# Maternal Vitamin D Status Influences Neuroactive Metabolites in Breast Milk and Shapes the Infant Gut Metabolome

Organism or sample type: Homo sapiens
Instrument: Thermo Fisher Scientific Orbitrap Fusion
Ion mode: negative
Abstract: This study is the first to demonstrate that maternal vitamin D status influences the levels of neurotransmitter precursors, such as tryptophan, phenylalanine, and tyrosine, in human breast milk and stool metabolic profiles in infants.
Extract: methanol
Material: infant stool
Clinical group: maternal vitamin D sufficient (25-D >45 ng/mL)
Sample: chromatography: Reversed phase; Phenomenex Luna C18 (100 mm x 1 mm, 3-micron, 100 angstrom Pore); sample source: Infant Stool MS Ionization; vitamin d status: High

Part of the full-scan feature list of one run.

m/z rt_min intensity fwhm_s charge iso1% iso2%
147.0299 3.61 4.4e5 2 - - -
171.0298 3.62 1.4e5 12 - - -
147.0299 3.65 5.8e5 2 - - -
158.0823 3.65 1.4e5 5 - - -
129.0193 3.65 1.4e5 5 1 6 -
135.0312 3.68 2.4e5 4 - - -
147.0299 3.72 7.9e5 4 1 6 1
462.0922 3.72 1.6e6 15 1 16 5
129.0193 3.72 1.6e5 6 - - -
135.0312 3.75 3.4e5 11 1 6 -
209.0666 3.75 1.7e5 22 - - -
116.9285 3.79 6.0e5 15 - - -
158.0823 3.84 1.5e5 23 - - -
180.0666 3.86 2.8e5 18 1 9 -
116.9285 3.91 6.1e5 4 - - -
116.9285 3.95 6.3e5 3 - - -
191.0197 3.95 1.6e5 3 - - -
209.0667 3.96 1.5e5 24 - - -
116.9285 4.07 5.9e5 4 - - -
158.0823 4.08 1.4e5 4 - - -
128.0353 4.11 2.4e5 5 - - -
375.0255 4.11 2.1e5 14 1 12 2
151.0261 4.12 2.4e5 4 - - -
116.9285 4.14 5.6e5 9 - - -
128.0353 4.19 3.2e5 5 - - -
191.0197 4.20 2.8e6 21 1 7 1
289.9367 4.20 1.2e6 32 1 7 2
435.9580 4.20 2.1e5 16 1 12 4
128.0353 4.21 3.3e5 6 - - -
158.0823 4.21 1.5e5 9 - - -
151.0261 4.33 6.9e5 12 - - -
158.0823 4.35 1.3e5 4 - - -
128.0353 4.38 1.8e5 5 - - -
151.0261 4.39 6.8e5 6 - - -
116.9285 4.42 5.9e5 6 - - -
158.0823 4.42 1.4e5 13 - - -
151.0261 4.43 4.8e5 2 - - -
231.0986 4.44 2.4e5 18 1 10 2
151.0261 4.47 3.9e5 4 - - -
117.0192 4.52 1.4e5 6 - - -
151.0261 4.54 2.5e5 7 - - -
188.0565 4.59 2.1e5 5 - - -
116.9285 4.61 6.1e5 4 - - -
188.0565 4.62 2.2e5 2 - - -
117.0192 4.64 3.7e5 3 - - -
117.0192 4.70 4.0e5 5 - - -
158.0824 4.70 1.2e5 3 - - -
116.9285 4.75 6.1e5 2 - - -
117.0192 4.76 4.1e5 2 - - -
158.0823 4.76 1.5e5 10 - - -
117.0192 4.80 3.9e5 5 - - -
117.0193 4.85 3.1e5 3 - - -
158.0823 4.87 1.5e5 7 - - -
116.9285 4.88 6.3e5 9 - - -
116.9285 4.96 6.2e5 10 - - -
147.0298 4.99 1.4e5 2 - - -
191.0197 5.04 2.6e5 5 - - -
158.0823 5.04 1.5e5 4 - - -
117.0192 5.06 1.3e5 7 - - -
116.9285 5.08 6.0e5 5 - - -
116.9285 5.14 6.1e5 5 - - -
191.0197 5.14 2.2e5 15 - - -
147.0299 5.15 2.6e5 14 1 5 -
158.0823 5.22 1.6e5 4 - - -
116.9285 5.24 5.7e5 4 - - -
147.0299 5.26 2.1e5 2 - - -
147.0299 5.30 1.8e5 5 - - -
116.9285 5.35 5.9e5 4 - - -
147.0298 5.37 1.4e5 9 - - -
191.0197 5.39 1.7e5 7 - - -
158.0823 5.39 1.6e5 5 - - -
116.9285 5.47 5.8e5 3 - - -
116.9284 5.49 6.1e5 3 - - -
191.0197 5.51 1.6e5 6 - - -
116.9285 5.60 5.8e5 8 - - -
191.0197 5.61 1.4e5 3 - - -
116.9286 5.69 5.4e5 3 - - -
191.0197 5.69 1.4e5 4 - - -
191.0197 5.72 1.3e5 6 - - -
116.9285 5.77 5.5e5 3 - - -
116.9285 5.81 5.6e5 2 - - -
158.0823 5.82 1.6e5 10 - - -
116.9285 5.93 5.3e5 7 - - -
116.9284 5.97 5.3e5 4 - - -
158.0823 5.98 1.5e5 4 - - -
116.9285 6.04 5.2e5 7 - - -
158.0823 6.10 1.6e5 7 - - -
116.9284 6.18 5.3e5 9 - - -
116.9285 6.27 5.0e5 2 - - -
158.0823 6.33 1.6e5 13 - - -
116.9284 6.41 4.7e5 4 - - -
158.0823 6.43 1.5e5 3 - - -
116.9285 6.49 4.8e5 9 - - -
158.0823 6.60 1.5e5 4 - - -
116.9285 6.68 4.4e5 3 - - -
158.0823 6.69 1.5e5 10 - - -
116.9285 6.71 4.5e5 4 - - -
116.9285 6.80 4.6e5 7 - - -
116.9285 6.94 4.1e5 3 - - -
158.0823 6.99 1.6e5 17 - - -
116.9285 7.03 4.3e5 2 - - -
116.9285 7.07 3.9e5 2 - - -
158.0823 7.07 1.5e5 2 - - -
116.9285 7.10 4.2e5 7 - - -
158.0823 7.23 1.6e5 3 - - -
116.9285 7.24 4.0e5 6 - - -
158.0823 7.29 1.5e5 4 - - -
158.0823 7.34 1.6e5 7 - - -
116.9284 7.35 3.9e5 4 - - -
116.9285 7.41 3.6e5 2 - - -
116.9285 7.43 3.7e5 6 - - -
116.9285 7.50 3.5e5 3 - - -
158.0823 7.57 1.5e5 7 - - -
116.9285 7.62 3.3e5 5 - - -
181.0367 7.74 1.7e6 29 - - -
158.0823 7.77 1.5e5 4 - - -
158.0823 7.80 1.5e5 5 - - -
116.9285 7.82 3.2e5 6 - - -
116.9285 7.86 3.0e5 3 - - -
116.9284 7.96 3.0e5 2 - - -
116.9284 8.01 3.1e5 4 - - -
116.9285 8.06 3.2e5 7 - - -
116.9285 8.14 3.1e5 6 - - -
158.0823 8.24 1.6e5 2 - - -
116.9285 8.25 3.2e5 4 - - -
116.9285 8.26 2.8e5 3 - - -
158.0823 8.36 1.6e5 5 - - -
158.0823 8.42 1.5e5 4 - - -
116.9285 8.44 2.9e5 8 - - -
158.0823 8.48 1.5e5 4 - - -
158.0822 8.53 1.5e5 2 - - -
116.9284 8.60 2.8e5 9 - - -
116.9285 8.61 2.7e5 3 - - -
158.0823 8.70 1.5e5 3 - - -
116.9285 8.71 2.7e5 2 - - -
158.0823 8.78 1.6e5 5 - - -
116.9284 8.79 2.6e5 5 - - -
116.9285 8.95 2.5e5 6 - - -
158.0823 8.96 1.4e5 5 - - -
116.9285 9.16 2.1e5 3 - - -
116.9285 9.19 2.5e5 9 - - -
181.0367 9.20 3.7e5 25 1 6 -
158.0823 9.25 1.5e5 7 - - -
116.9284 9.33 2.3e5 7 - - -
158.0823 9.37 1.5e5 7 - - -
116.9285 9.43 2.2e5 3 - - -
116.9285 9.53 2.4e5 12 - - -
277.0863 9.69 4.3e5 22 - - -
116.9285 9.69 2.3e5 3 - - -
116.9285 9.73 2.2e5 3 - - -
116.9285 9.88 2.1e5 4 - - -
116.9285 9.96 2.1e5 2 - - -
116.9285 10.13 2.4e5 3 - - -
158.0823 10.13 1.6e5 13 - - -
116.9284 10.16 2.4e5 2 - - -
116.9285 10.30 2.1e5 2 - - -
116.9284 10.33 2.4e5 4 - - -
116.9285 10.36 2.2e5 4 - - -
116.9285 10.45 2.4e5 2 - - -
158.0823 10.52 1.6e5 12 - - -
116.9285 10.58 2.4e5 5 - - -
161.0456 10.89 1.7e6 14 1 6 1
158.0823 10.92 1.5e5 7 - - -
116.9285 10.93 2.6e5 9 - - -
158.0823 10.96 1.5e5 3 - - -
116.9284 10.99 2.6e5 4 - - -
158.0823 10.99 1.6e5 2 - - -
116.9285 11.06 2.8e5 4 - - -
116.9285 11.08 2.6e5 4 - - -
161.0456 11.16 1.9e5 2 - - -
161.0456 11.20 1.6e5 4 - - -
116.9285 11.33 2.5e5 3 - - -
218.1034 11.34 4.4e5 9 - - -
158.0823 11.35 1.7e5 9 - - -
116.9284 11.43 3.1e5 7 - - -
203.0825 11.43 1.0e6 8 1 12 1
147.0662 11.54 1.7e5 4 - - -
158.0823 11.54 1.6e5 9 - - -
147.0662 11.59 2.5e5 8 1 7 -
116.9285 11.60 3.0e5 2 - - -
116.9285 11.63 3.2e5 6 - - -
158.0823 11.65 1.6e5 4 - - -
116.9285 11.69 3.0e5 4 - - -
279.0847 11.72 1.8e5 9 1 10 -
158.0823 11.72 1.6e5 3 - - -
195.0524 11.74 1.6e6 8 1 8 1
259.1300 11.82 7.7e5 9 - - -
158.0823 11.84 1.7e5 8 - - -
116.9284 11.87 3.2e5 5 - - -
145.0506 11.93 1.5e5 6 - - -
117.0557 11.95 5.3e5 4 - - -
158.0823 11.95 1.7e5 15 - - -
145.0506 11.96 1.8e5 3 - - -
117.0556 11.99 6.9e5 5 - - -
116.9285 12.02 3.2e5 6 - - -
117.0556 12.03 5.6e5 4 - - -
145.9307 12.08 1.3e5 9 1 3 -
116.9285 12.11 3.3e5 6 - - -
149.0278 12.11 2.9e5 6 1 6 5
145.0506 12.11 2.2e5 9 1 7 -
